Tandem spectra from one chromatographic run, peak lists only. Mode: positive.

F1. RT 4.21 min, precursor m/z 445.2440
strong (>30%): 427.4079 409.3924
medium (5-30%): 429.2186 428.2131 313.3475 401.3004 399.3786 150.0765 213.2320 341.3450 415.4771 355.2833 294.2719 387.2755 436.8224 371.3178 426.4969 164.9892 283.3114 400.1677 123.0747
weak (<5%): 410.4229 325.2529 170.0851 329.3870 222.1529 255.2634 251.3152

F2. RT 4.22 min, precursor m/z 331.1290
strong (>30%): 275.0189 174.9528 230.9830
medium (5-30%): 82.9996 226.9711 313.1447 180.9563
weak (<5%): 100.9801 301.0125

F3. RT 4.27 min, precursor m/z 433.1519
strong (>30%): 377.0888
medium (5-30%): 388.1887 321.0191 387.1965
weak (<5%): 347.0871 415.2776

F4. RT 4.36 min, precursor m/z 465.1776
strong (>30%): 433.1482 387.1898
medium (5-30%): 409.1334
weak (<5%): 331.1325 377.1046

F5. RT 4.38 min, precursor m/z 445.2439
strong (>30%): 427.2850
medium (5-30%): 429.1296 428.2721 385.2955 387.0425 399.3786 371.2671 381.3186 313.2197 195.1744 409.3347 401.3756 426.2301 223.2314 255.2234 436.7998 417.2351 373.2552 238.1589 311.2483 299.2792 347.1080 327.1909
weak (<5%): 137.0466 391.4466 161.0901 325.3515 285.1295

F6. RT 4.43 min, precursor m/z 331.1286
strong (>30%): 275.1180 174.9775 231.0652
medium (5-30%): 227.0757 83.0576 181.0018 313.2201
weak (<5%): 101.0267

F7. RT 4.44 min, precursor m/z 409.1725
strong (>30%): 377.0938 331.1230 391.2430
medium (5-30%): 349.0801 351.1323 373.2284 363.3300 390.2533 335.2490
weak (<5%): 353.1407 321.2288 123.0476 365.1908 179.1089 295.2279 392.2240 307.2538 223.0479 345.2599 209.0750

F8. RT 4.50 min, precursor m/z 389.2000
strong (>30%): 333.1350 389.1965 332.1328
weak (<5%): 277.0710 331.1307 276.0708 175.0142 176.0182

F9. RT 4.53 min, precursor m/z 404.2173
strong (>30%): 387.1728
medium (5-30%): 386.3474 369.2831 341.2027 330.2408 385.2428 376.2264 359.2003 311.7330 329.1757
weak (<5%): 113.0759 327.2758 269.2162 183.1024 340.3417 361.2659 368.1384 124.9919 180.9919 153.1908 109.0844 157.0401 349.2911 257.1647 316.2113 389.2040 344.2296 141.0279

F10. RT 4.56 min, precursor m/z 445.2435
strong (>30%): 427.3665 428.2672 429.1969 413.3601 416.7262
medium (5-30%): 285.2296 385.3916 436.1646 313.2782 409.3597 357.1469 425.2958 305.3793 389.4369 289.1874 136.9263 272.3421 369.6851 178.9884 399.3486 151.0746 287.2579 326.9422 323.1189 170.1324 383.6694
weak (<5%): 355.2889 312.2050

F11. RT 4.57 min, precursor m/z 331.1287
strong (>30%): 275.0208 174.9729 231.0159
medium (5-30%): 227.0184 83.0186 180.9639
weak (<5%): 101.0522 313.2460 301.0679

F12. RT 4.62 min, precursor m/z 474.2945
strong (>30%): 387.1671 457.3373 456.3222
medium (5-30%): 439.2802 455.4507 437.4081 411.3188 429.3880 414.3622 438.2937 423.2849 344.2479
weak (<5%): 267.1924 137.1317 357.1937 385.3328 369.2350 123.1513 341.3492 281.1623 413.3971 403.2477 325.2220 169.1168 377.3976 397.1521 427.2762 255.1177

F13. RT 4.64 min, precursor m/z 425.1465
strong (>30%): 407.2943 365.2736
medium (5-30%): 379.2934 325.1415 395.1641 406.3664 383.2356 351.1666 389.3848 195.0423 367.2243 408.2584 361.4066 337.3148 239.1066 123.0007 323.3064 388.7130 295.2532 293.3015 281.2583 181.0591 136.9321 251.2497 209.1193 223.2092 253.2539 364.2606

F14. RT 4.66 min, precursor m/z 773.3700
strong (>30%): 387.2401 331.0452
medium (5-30%): 755.4783 773.3693 713.3569 643.4511 743.4396 715.2889 679.5969 425.2026 738.5367 585.3588 483.2398 641.4729 705.4383 756.7063 593.0917
weak (<5%): 447.1600 543.4988 491.3702 737.4222 675.3777 413.1240 527.3464 503.1294 627.3595 729.6858 657.3577

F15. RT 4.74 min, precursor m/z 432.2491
strong (>30%): 387.2100 415.2368
medium (5-30%): 414.3105 396.3603 397.2120
weak (<5%): 369.2582 386.3459 377.2045 388.2198 113.0785 381.2256 321.0479 157.0398

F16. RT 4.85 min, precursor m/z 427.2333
strong (>30%): 409.2282 334.1560 315.2987
medium (5-30%): 410.3322 269.1613 367.1645 339.1817 295.1750 381.3627 297.2780 391.2604 183.1043 184.9856 267.1318 239.1883 123.0076 353.2839 283.2140 395.3181 313.2773 209.0732 253.1516 203.0230 325.2203 223.2442 157.1642 255.0213 287.1678

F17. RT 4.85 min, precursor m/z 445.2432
strong (>30%): 427.3177 445.2423 409.3090 399.3231
medium (5-30%): 313.1599 181.0824 237.1464 375.7617 385.3156 359.0312 116.9068 160.2053 253.7861 156.9784 197.1086

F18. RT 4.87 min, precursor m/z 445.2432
strong (>30%): 427.2717
medium (5-30%): 409.2296 428.2955 429.1358 399.4024 436.7737 385.2395 387.2209 401.2793 371.3278 389.2104 313.2421 357.3337 315.1879 410.2099 400.2490
weak (<5%): 255.1245 343.1641 369.2423 391.3412 411.2262 165.1553 181.0729 403.2484 327.3400 361.2979 413.2421 346.6844

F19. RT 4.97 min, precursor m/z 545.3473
strong (>30%): 478.3754 527.2811 488.2002 489.2702
medium (5-30%): 485.2614 487.1883 528.3382 450.3056 323.2498 495.4879 501.4490 445.3414 513.4233 482.4125 471.3128 449.2269 479.0271 393.2278 394.1837 463.5088 415.3430 499.4217 537.0432 457.4063 339.3475 281.0690 413.3263 387.3088

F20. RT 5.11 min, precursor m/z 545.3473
strong (>30%): 478.2896 536.5488 527.3475
medium (5-30%): 485.1857 498.4067 528.3478 489.0988 526.6293 513.3123 472.7093 444.9584 487.2765 503.1694 387.0695 323.1412 509.2028 457.2014 510.2747
weak (<5%): 441.2744 415.2912 501.2704 499.4314 177.1646 385.2120 486.4347 355.0429 363.0648 473.6524

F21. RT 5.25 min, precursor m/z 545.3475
strong (>30%): 478.3540 527.5051 536.4784
medium (5-30%): 444.9918 479.0673 485.2132 526.6797 528.3682 473.0005 513.4101 487.3687 498.9009 355.2343 509.4658 457.3374 471.3483 299.3093 489.2157 322.2538 413.2458 325.2793 469.4362
weak (<5%): 501.4960 357.3136 397.2421 340.3604 277.2177 455.4955

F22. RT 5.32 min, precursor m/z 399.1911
strong (>30%): 299.1255 343.1079
medium (5-30%): 381.1870 199.0243
weak (<5%): 353.2133 363.1683 311.2460 339.2414 255.2618 267.1630 269.0845 382.2291

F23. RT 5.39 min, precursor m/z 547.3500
strong (>30%): 530.3231 529.3635 528.6193 487.2291
medium (5-30%): 503.1732 489.2151 515.3598 512.2005 403.2373 473.3056 488.3695 538.3229 511.3442 532.2913 459.2132 415.2558 447.3511 501.6737 471.2647 253.1703 417.2413 484.3772 470.1958 327.2175 330.0482
weak (<5%): 517.1002 493.4284 502.3912

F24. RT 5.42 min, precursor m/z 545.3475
strong (>30%): 527.2217 445.0887 459.1074 528.2465
medium (5-30%): 485.2632 460.4226 487.3351 444.1891 536.5409 501.5539 436.6809 484.3348 415.1771 478.2958 451.1616 313.2334 499.1364 270.9730 283.1062 430.7616 513.4725 358.1045 455.2889 471.2072 355.2004 509.4294 374.1135 373.2643

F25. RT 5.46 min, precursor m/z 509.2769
strong (>30%): 509.2739
medium (5-30%): 453.2357 491.2222
weak (<5%): 449.2789 473.2549 421.2304 451.2917 379.1712 492.0528 351.2047 339.3408 323.1861 435.2083 463.5302 340.3998 454.2912 409.3120 309.2239 447.2949 465.2213 405.3802 391.3901 377.3115 427.1206 395.2477 355.0960 450.2295 281.2572

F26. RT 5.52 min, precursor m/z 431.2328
strong (>30%): 375.1709 319.1083
medium (5-30%): 263.0460 413.3404

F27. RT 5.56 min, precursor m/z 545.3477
strong (>30%): 444.9435 527.3313
medium (5-30%): 528.2692 510.3452 487.1312 345.1091 468.5349 459.8117 225.1760 367.1701 509.3009 415.2377 483.3060 363.1179 501.4031 166.1169 485.1210 473.3448 181.1625 267.3099 287.2442 237.1040 446.3655 301.2451 453.0208 355.3400 467.2095 471.2184

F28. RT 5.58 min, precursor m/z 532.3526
strong (>30%): 375.1709 431.2330 487.2956
medium (5-30%): 532.3539
weak (<5%): 319.1083

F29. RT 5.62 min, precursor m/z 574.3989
strong (>30%): 524.7302 520.4716 556.4207
medium (5-30%): 557.3247 555.4094 366.7932 565.7932 466.9839 433.7050 400.7456 381.2470 539.3560 455.0609 559.0966 351.9891 444.3321 503.0608 481.2996 251.7350 342.9837 273.7947 516.3394 337.2060 514.3532 351.2000 512.5821
weak (<5%): 367.8397 422.3680

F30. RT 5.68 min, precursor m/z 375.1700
strong (>30%): 319.1084 375.1712 263.0461

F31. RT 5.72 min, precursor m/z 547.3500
strong (>30%): 538.4347 529.4506 530.3972 487.4096
medium (5-30%): 528.5502 475.5762 459.2166 488.3903 455.0478 489.3462 511.5164 512.4143 502.8544 501.3356 323.2714
weak (<5%): 474.8275 431.4862 486.7904 485.4358 515.4734 415.3307 305.2822 399.2690 371.1566 493.1076 531.1787 269.2111 471.1830

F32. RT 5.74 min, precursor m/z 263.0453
strong (>30%): 245.1899
medium (5-30%): 203.1254 132.1522 217.1229 235.1328 150.8952 179.1365 205.1280 181.1282 220.9809 227.0425 123.0796 121.0533 175.2057 135.1306 153.1089
weak (<5%): 137.1316 149.1618 147.1284 231.2165 165.1909 193.2307 189.0012 178.1210 161.0994 132.9436 201.9539 141.0517

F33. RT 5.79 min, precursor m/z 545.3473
strong (>30%): 527.4268 485.2803
medium (5-30%): 526.4883 184.0042 487.0860 283.1103 495.3454 513.3746 451.3780 528.3683 121.0887 355.2232 186.9186 415.2867 483.0529 255.2001 399.1916 269.0924 469.5101 219.1652 425.2730 363.1577 267.1618 529.2848 510.3206 501.1459 502.7763 307.3155

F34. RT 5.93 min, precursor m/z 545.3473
strong (>30%): 527.4813 526.5939 525.7914
medium (5-30%): 457.3473 339.1097 375.2657 414.3582 301.1899 337.2560 227.1168 395.2118 403.2723 187.1565 528.3115 209.1011 485.4706 479.4782 420.4695 266.1736 155.0802 184.2003 510.5156 165.1066
weak (<5%): 322.1656 431.2055 345.1695

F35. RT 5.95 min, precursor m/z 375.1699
strong (>30%): 319.1082 375.1709 263.0460

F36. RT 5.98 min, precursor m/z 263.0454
strong (>30%): 245.1446
medium (5-30%): 263.0486 132.1498 227.0678 149.0742 205.0843 135.1321 203.0873 105.0264 109.1236 217.1672 137.1156 185.1034 167.1202 121.0399 151.0892
weak (<5%): 179.1300 155.0961 163.0501 193.1794 138.9882 246.1337 207.1346 123.0680 174.9881 189.1693 163.8984 219.2158

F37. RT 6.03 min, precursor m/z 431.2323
strong (>30%): 375.1709 319.1082
medium (5-30%): 413.3399 263.0462 146.9815 98.9837
weak (<5%): 285.2413 387.2563 403.3553

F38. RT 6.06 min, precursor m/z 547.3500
strong (>30%): 530.3265 529.4060
medium (5-30%): 487.3680 528.6515 459.2199 489.2807 481.2318 503.3220 417.1553 501.4504 512.3515 511.3651 515.3691 486.3552 485.3324 493.3015 538.9089
weak (<5%): 431.2520 538.2706 221.2056 475.0536 435.3399 387.2284 488.4059 265.1326 279.2914 373.2341 419.3087

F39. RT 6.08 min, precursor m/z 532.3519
strong (>30%): 515.3060 487.3036
medium (5-30%): 514.2660 473.1642 431.2031 439.1681 497.2814 472.2483
weak (<5%): 466.3650 496.4174 455.1252 347.2713 447.0949 524.2380 503.0854 440.0792 251.3090 402.2418 321.2400 474.2748 346.3290 433.3916 516.0775 358.3596

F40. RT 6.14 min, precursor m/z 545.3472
strong (>30%): 527.3721 184.0165
medium (5-30%): 478.2157 185.0133 485.3222 472.8183 528.3962 478.9448 415.3167 526.4916 487.3490 509.2497 425.3567
weak (<5%): 533.0684 501.4170 491.5453 355.1855 345.1331 469.2809 489.2762 457.3621 471.2775 484.3515 451.0955 500.5458 519.4100 513.4227 370.8903

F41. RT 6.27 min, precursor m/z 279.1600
strong (>30%): 205.0291 261.2247
medium (5-30%): 148.9700 243.1689 123.1381 137.0661 219.1511 191.1219 221.2805 223.1644 151.1020 165.1632 195.2201 237.1916 181.1742
weak (<5%): 167.1995 233.1988 95.1186 163.1507 179.1087 173.1793 193.1496 183.1803 169.1663 247.1929 217.1636 251.2086

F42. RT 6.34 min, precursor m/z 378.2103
strong (>30%): 360.3138
medium (5-30%): 361.2953 99.0307 97.0706 123.0225 342.2726 115.0274 157.1517 343.2481 248.2556 101.0647 332.3468 251.2986 141.1206 95.0341 355.1837 359.4059 195.2325 262.2390
weak (<5%): 171.1414 112.9659 318.0567 319.1188 125.0087 320.3779 111.0439 109.0810 334.1913

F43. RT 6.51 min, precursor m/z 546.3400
strong (>30%): 529.3878 528.3934 527.3909 184.0451
medium (5-30%): 185.0233 186.0178
weak (<5%): 526.4305 486.2964 403.3322

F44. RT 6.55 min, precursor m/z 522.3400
strong (>30%): 184.0727 185.0764
medium (5-30%): 186.0770
weak (<5%): 104.1065 504.3330 522.3462

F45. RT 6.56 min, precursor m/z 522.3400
strong (>30%): 504.3892 184.0511 503.4248 185.0254
medium (5-30%): 186.0421
weak (<5%): 502.4148 485.5355

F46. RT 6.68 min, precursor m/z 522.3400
strong (>30%): 503.3699 504.3289 184.0116
medium (5-30%): 185.0027 185.9915
weak (<5%): 502.4427

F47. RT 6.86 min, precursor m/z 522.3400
strong (>30%): 504.3145
medium (5-30%): 503.3464 183.9804 184.9707
weak (<5%): 185.9821 502.3667 461.1378 485.4140 486.4061

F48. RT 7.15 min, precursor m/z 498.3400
strong (>30%): 184.0728 185.0764 186.0771
weak (<5%): 104.1066 498.3396 480.3337

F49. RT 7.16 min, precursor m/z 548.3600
strong (>30%): 184.0728 104.1065 185.0764
medium (5-30%): 186.0771 548.3585 105.1098 530.3498
weak (<5%): 530.5269

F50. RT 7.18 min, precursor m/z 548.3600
strong (>30%): 530.3542 529.3918
medium (5-30%): 184.0071 185.0049
weak (<5%): 186.0142 528.3458 531.4690

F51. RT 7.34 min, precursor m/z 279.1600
strong (>30%): 205.0606 261.2329
medium (5-30%): 149.0230 243.2297 195.2367 209.1893 219.2036 151.1017 123.0462 191.2389 233.2086 137.0560 95.0588 109.0729
weak (<5%): 181.1433 165.1414 221.1435 201.1790 167.1537 183.2124 173.1867 163.1629 177.2258 121.0783 193.1865 153.1516 251.1865 159.1178

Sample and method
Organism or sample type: Homo sapiens
Instrument: LTQ Velos ETD
Material: blood plasma
Clinical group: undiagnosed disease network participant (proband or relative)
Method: LC-MS/MS lipidomics positive mode
Study: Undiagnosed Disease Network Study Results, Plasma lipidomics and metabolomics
